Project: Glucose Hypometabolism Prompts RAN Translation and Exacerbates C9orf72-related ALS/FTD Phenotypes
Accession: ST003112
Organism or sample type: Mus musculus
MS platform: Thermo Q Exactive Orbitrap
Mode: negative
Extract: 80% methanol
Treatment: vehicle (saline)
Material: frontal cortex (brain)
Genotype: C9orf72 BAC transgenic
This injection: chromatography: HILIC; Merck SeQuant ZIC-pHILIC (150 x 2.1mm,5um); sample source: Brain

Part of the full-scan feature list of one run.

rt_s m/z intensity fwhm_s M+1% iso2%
1035 263.012 4.5e4 98 - -
1035 97.029 1.6e4 102 - -
1035 469.029 1.6e4 80 - -
1038 162.983 2.6e4 91 - -
1039 272.883 2.5e5 82 - -
1039 246.981 5.7e4 102 - -
1039 434.928 2.6e4 103 - -
1039 237.950 2.6e4 87 - -
1039 125.900 2.1e4 19 - -
1039 144.975 1.8e4 91 - -
1039 141.062 1.6e4 16 - -
1040 178.044 1.4e5 331 - -
1040 181.009 8.5e4 100 - -
1040 350.860 5.2e4 83 32 -
1040 172.970 3.7e4 120 - -
1040 119.031 2.8e4 34 - -
1040 141.021 2.8e4 53 - -
1040 119.001 1.9e4 38 - -
1042 237.124 5.7e4 191 - -
1042 119.040 2.3e4 37 - -
1043 256.991 1.7e5 156 - -
1043 192.911 4.9e4 80 - -
1043 196.903 3.8e4 80 - -
1043 345.015 3.1e4 95 - -
1043 143.991 1.8e4 95 - -
1043 616.890 1.8e4 67 - -
1045 342.044 2.5e4 14 - -
1046 320.062 2.6e5 14 11 -
1046 302.052 6.6e4 15 - -
1046 299.001 6.2e4 148 - -
1046 273.883 5.3e4 80 - -
1046 213.026 4.0e4 307 - -
1046 391.021 3.1e4 221 - -
1046 119.031 2.6e4 22 - -
1046 89.002 1.9e4 15 - -
1046 128.031 1.6e4 8 - -
1047 110.025 1.8e5 387 - -
1047 204.970 3.5e4 96 - -
1049 195.906 1.5e5 79 - -
1049 214.981 1.1e5 166 - -
1049 222.028 5.9e4 116 - -
1049 274.880 2.6e4 87 - -
1049 192.066 1.9e4 141 - -
1049 219.007 1.7e4 15 - -
1050 328.925 8.2e4 172 - -
1050 305.023 7.6e4 96 - -
1050 141.023 3.1e4 102 - -
1050 141.061 1.7e4 120 - -
1050 446.964 1.6e4 94 - -
1051 223.020 1.7e5 108 10 -
1051 116.972 4.3e4 111 - -
1051 328.984 3.1e4 91 - -
1051 452.938 2.8e4 90 - -
1051 117.929 2.8e4 79 - -
1051 388.892 2.8e4 132 - -
1051 119.069 2.1e4 26 - -
1051 89.047 1.8e4 5 - -
1051 516.931 1.7e4 95 - -
1053 142.020 1.9e5 119 - -
1053 263.035 1.1e5 137 - -
1053 334.969 2.4e4 137 - -
1053 126.905 1.6e4 99 - -
1514 146.966 7.3e4 8 - -
